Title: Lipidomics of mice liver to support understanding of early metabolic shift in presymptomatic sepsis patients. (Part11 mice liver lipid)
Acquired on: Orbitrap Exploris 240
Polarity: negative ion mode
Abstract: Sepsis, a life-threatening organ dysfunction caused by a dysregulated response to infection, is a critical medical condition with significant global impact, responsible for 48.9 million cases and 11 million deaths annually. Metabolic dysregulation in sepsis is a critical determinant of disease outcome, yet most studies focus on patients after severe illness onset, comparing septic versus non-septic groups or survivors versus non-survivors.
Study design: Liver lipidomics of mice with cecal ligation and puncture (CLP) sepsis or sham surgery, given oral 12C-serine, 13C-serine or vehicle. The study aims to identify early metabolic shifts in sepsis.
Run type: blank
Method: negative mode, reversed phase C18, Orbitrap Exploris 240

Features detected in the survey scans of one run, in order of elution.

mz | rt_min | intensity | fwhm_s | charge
361.889 | 4.17 | 2.6e4 | 57 | -
231.871 | 4.19 | 2.6e4 | 35 | -
550.796 | 4.19 | 2.6e4 | 5 | -
634.821 | 4.20 | 5.1e4 | 11 | -
452.863 | 4.20 | 2.7e4 | 25 | -
619.787 | 4.20 | 2.5e4 | 9 | -
239.949 | 4.22 | 5.4e4 | 11 | -
227.796 | 4.22 | 3.2e4 | 4 | -
452.845 | 4.22 | 2.9e4 | 13 | -
227.894 | 4.22 | 2.5e4 | 9 | -
618.784 | 4.23 | 3.0e4 | 21 | -
421.841 | 4.23 | 2.7e4 | 8 | -
273.827 | 4.23 | 2.7e4 | 35 | -
630.803 | 4.25 | 3.1e4 | 5 | -
836.779 | 4.26 | 2.8e4 | 4 | -
436.816 | 4.26 | 2.4e4 | 21 | -
461.116 | 4.31 | 2.5e4 | 12 | -
608.331 | 4.32 | 2.8e4 | 43 | -
293.179 | 4.32 | 2.7e4 | 41 | -
764.783 | 4.32 | 2.6e4 | 5 | -
650.799 | 4.33 | 3.4e4 | 19 | -
217.850 | 4.33 | 3.2e4 | 72 | -
367.906 | 4.33 | 3.2e4 | 74 | -
291.200 | 4.33 | 2.8e4 | 45 | -
684.826 | 4.34 | 2.6e4 | 21 | -
352.854 | 4.36 | 3.6e4 | 5 | -
391.887 | 4.36 | 3.1e4 | 5 | -
250.980 | 4.36 | 3.1e4 | 23 | -
702.749 | 4.36 | 2.6e4 | 5 | -
690.779 | 4.40 | 3.3e4 | 15 | -
320.849 | 4.40 | 2.7e4 | 14 | -
706.760 | 4.41 | 2.8e4 | 15 | -
379.921 | 4.41 | 2.8e4 | 9 | -
318.023 | 4.41 | 2.7e4 | 19 | -
690.844 | 4.42 | 3.0e4 | 25 | -
260.983 | 4.44 | 2.8e4 | 36 | -
324.882 | 4.44 | 2.4e4 | 23 | -
568.832 | 4.45 | 2.6e4 | 27 | -
299.919 | 4.46 | 3.1e4 | 27 | -
728.812 | 4.47 | 2.7e4 | 5 | -
564.344 | 4.50 | 2.8e4 | 3 | -
436.816 | 4.51 | 2.6e4 | 9 | -
836.778 | 4.53 | 2.7e4 | 25 | -
780.758 | 4.54 | 3.6e4 | 11 | -
452.845 | 4.54 | 2.5e4 | 28 | -
271.921 | 4.55 | 3.4e4 | 20 | -
619.787 | 4.55 | 2.8e4 | 5 | -
227.894 | 4.55 | 2.5e4 | 5 | -
424.843 | 4.56 | 3.4e4 | 5 | -
702.809 | 4.56 | 3.0e4 | 39 | -
640.838 | 4.56 | 2.7e4 | 7 | -
544.840 | 4.57 | 2.7e4 | 6 | -
222.811 | 4.59 | 2.8e4 | 12 | -
306.909 | 4.59 | 2.7e4 | 6 | -
452.863 | 4.61 | 4.0e4 | 8 | -
348.984 | 4.61 | 2.5e4 | 7 | -
616.839 | 4.63 | 3.5e4 | 35 | -
565.281 | 4.64 | 5.5e4 | 117 | -
572.850 | 4.64 | 4.0e4 | 50 | -
361.889 | 4.65 | 2.6e4 | 26 | -
564.829 | 4.66 | 3.4e4 | 89 | -
530.867 | 4.67 | 3.2e4 | 22 | -
616.224 | 4.70 | 2.6e4 | 27 | -
201.849 | 4.70 | 2.6e4 | 6 | -
514.832 | 4.72 | 4.6e4 | 32 | -
684.826 | 4.72 | 2.6e4 | 7 | -
728.812 | 4.73 | 2.5e4 | 11 | -
650.802 | 4.74 | 3.8e4 | 16 | -
729.177 | 4.74 | 2.8e4 | 7 | -
222.842 | 4.74 | 2.5e4 | 7 | -
482.869 | 4.74 | 2.4e4 | 19 | -
793.169 | 4.75 | 2.9e4 | 3 | -
328.904 | 4.75 | 2.7e4 | 7 | -
255.770 | 4.75 | 2.6e4 | 9 | -
892.085 | 4.76 | 3.6e4 | 4 | 1
495.221 | 4.80 | 2.6e4 | 7 | -
572.791 | 4.82 | 2.9e4 | 25 | -
208.936 | 4.82 | 2.6e4 | 32 | -
232.922 | 4.83 | 2.5e4 | 71 | -
310.859 | 4.84 | 2.4e4 | 46 | -
452.863 | 4.85 | 2.9e4 | 29 | -
318.023 | 4.85 | 2.6e4 | 13 | -
630.805 | 4.85 | 2.5e4 | 25 | -
520.832 | 4.86 | 2.8e4 | 12 | -
729.177 | 4.86 | 2.5e4 | 5 | -
391.031 | 4.87 | 2.8e4 | 15 | -
257.955 | 4.89 | 4.1e4 | 45 | -
690.777 | 4.89 | 3.2e4 | 6 | -
628.873 | 4.89 | 2.8e4 | 21 | -
526.848 | 4.90 | 3.1e4 | 15 | -
381.859 | 4.90 | 2.6e4 | 7 | -
774.747 | 4.91 | 3.0e4 | 6 | -
836.779 | 4.93 | 2.8e4 | 29 | -
253.960 | 4.93 | 2.6e4 | 16 | -
525.866 | 4.94 | 3.6e4 | 79 | -
690.842 | 4.94 | 2.9e4 | 4 | -
210.884 | 4.94 | 2.7e4 | 9 | -
290.873 | 4.94 | 2.6e4 | 15 | -
222.028 | 4.95 | 2.9e4 | 85 | -
780.761 | 4.96 | 3.1e4 | 19 | -
616.223 | 4.96 | 2.9e4 | 3 | -
322.845 | 4.96 | 2.8e4 | 67 | -
504.805 | 4.96 | 2.7e4 | 9 | -
252.927 | 4.97 | 2.9e4 | 19 | -
222.811 | 4.97 | 2.5e4 | 22 | -
544.840 | 4.99 | 3.4e4 | 17 | -
243.947 | 4.99 | 2.5e4 | 9 | -
718.784 | 5.00 | 3.4e4 | 11 | -
562.817 | 5.02 | 2.7e4 | 62 | -
265.889 | 5.02 | 2.6e4 | 6 | -
348.984 | 5.02 | 2.6e4 | 12 | -
313.968 | 5.03 | 3.9e4 | 71 | -
358.860 | 5.04 | 2.8e4 | 17 | -
351.941 | 5.04 | 2.5e4 | 19 | -
616.224 | 5.05 | 2.9e4 | 19 | -
275.824 | 5.08 | 3.1e4 | 13 | -
297.003 | 5.08 | 2.9e4 | 17 | -
371.901 | 5.08 | 2.6e4 | 25 | -
219.862 | 5.08 | 2.5e4 | 8 | -
424.843 | 5.09 | 2.8e4 | 34 | -
402.885 | 5.09 | 2.4e4 | 13 | -
690.844 | 5.10 | 2.6e4 | 9 | -
310.906 | 5.10 | 2.5e4 | 5 | -
650.802 | 5.11 | 3.1e4 | 11 | -
324.882 | 5.12 | 2.6e4 | 39 | -
352.854 | 5.13 | 2.9e4 | 5 | -
367.906 | 5.13 | 2.5e4 | 15 | -
441.892 | 5.15 | 2.8e4 | 49 | -
535.289 | 5.16 | 2.8e4 | 23 | -
496.103 | 5.16 | 2.5e4 | 41 | -
336.930 | 5.16 | 2.5e4 | 12 | -
656.806 | 5.19 | 2.6e4 | 5 | -
572.791 | 5.20 | 3.0e4 | 7 | -
318.852 | 5.20 | 2.9e4 | 39 | -
702.748 | 5.20 | 2.6e4 | 10 | -
650.796 | 5.21 | 3.0e4 | 5 | -
519.850 | 5.21 | 2.8e4 | 17 | -
260.983 | 5.23 | 3.1e4 | 25 | -
557.816 | 5.24 | 3.5e4 | 53 | -
302.899 | 5.24 | 3.2e4 | 174 | -
718.786 | 5.25 | 3.5e4 | 11 | -
530.806 | 5.25 | 2.5e4 | 8 | -
284.950 | 5.26 | 2.6e4 | 9 | -
358.860 | 5.27 | 2.7e4 | 7 | -
329.085 | 5.27 | 2.5e4 | 30 | -
758.766 | 5.29 | 4.0e4 | 8 | -
564.829 | 5.29 | 3.7e4 | 20 | -
556.808 | 5.29 | 3.2e4 | 13 | -
790.781 | 5.30 | 3.9e4 | 15 | -
391.887 | 5.30 | 3.1e4 | 31 | -
729.177 | 5.30 | 2.6e4 | 34 | -
326.904 | 5.30 | 2.5e4 | 21 | -
336.931 | 5.30 | 2.4e4 | 9 | -
260.932 | 5.31 | 2.8e4 | 14 | -
212.929 | 5.32 | 4.9e4 | 166 | -
300.013 | 5.32 | 2.8e4 | 10 | -
225.002 | 5.32 | 2.8e4 | 24 | -
590.834 | 5.34 | 3.5e4 | 29 | -
702.809 | 5.34 | 3.3e4 | 55 | -
253.960 | 5.35 | 2.5e4 | 9 | -
728.812 | 5.36 | 3.2e4 | 25 | -
208.936 | 5.36 | 2.6e4 | 6 | -
718.788 | 5.36 | 2.6e4 | 15 | -
427.858 | 5.37 | 2.7e4 | 4 | -
391.031 | 5.37 | 2.6e4 | 41 | -
619.786 | 5.39 | 2.9e4 | 13 | -
310.905 | 5.41 | 2.6e4 | 21 | -
690.777 | 5.44 | 3.2e4 | 14 | -
706.759 | 5.45 | 3.8e4 | 21 | -
608.331 | 5.45 | 2.9e4 | 69 | -
436.816 | 5.45 | 2.8e4 | 38 | -
452.845 | 5.45 | 2.6e4 | 21 | -
433.871 | 5.46 | 3.3e4 | 76 | -
361.889 | 5.46 | 3.1e4 | 19 | -
442.833 | 5.46 | 3.0e4 | 9 | -
275.824 | 5.46 | 2.6e4 | 7 | -
656.809 | 5.47 | 2.5e4 | 5 | -
848.747 | 5.48 | 3.1e4 | 7 | -
587.836 | 5.48 | 2.7e4 | 21 | -
300.004 | 5.48 | 2.5e4 | 73 | -
284.950 | 5.48 | 2.5e4 | 15 | -
250.980 | 5.51 | 3.5e4 | 14 | -
246.965 | 5.51 | 2.9e4 | 13 | -
504.804 | 5.51 | 2.6e4 | 29 | -
686.770 | 5.52 | 2.9e4 | 7 | -
525.866 | 5.52 | 2.9e4 | 26 | -
216.846 | 5.53 | 2.5e4 | 9 | -
616.839 | 5.54 | 3.7e4 | 43 | -
780.760 | 5.54 | 3.1e4 | 25 | -
328.904 | 5.54 | 2.5e4 | 8 | -
220.845 | 5.55 | 3.5e4 | 7 | -
790.783 | 5.55 | 2.9e4 | 5 | -
402.884 | 5.55 | 2.6e4 | 6 | -
564.829 | 5.57 | 3.8e4 | 42 | -
424.843 | 5.57 | 3.2e4 | 23 | -
374.846 | 5.57 | 2.9e4 | 4 | -
520.832 | 5.59 | 3.5e4 | 43 | -
461.116 | 5.59 | 3.2e4 | 24 | -
260.983 | 5.60 | 2.7e4 | 29 | -
358.860 | 5.60 | 2.7e4 | 19 | -
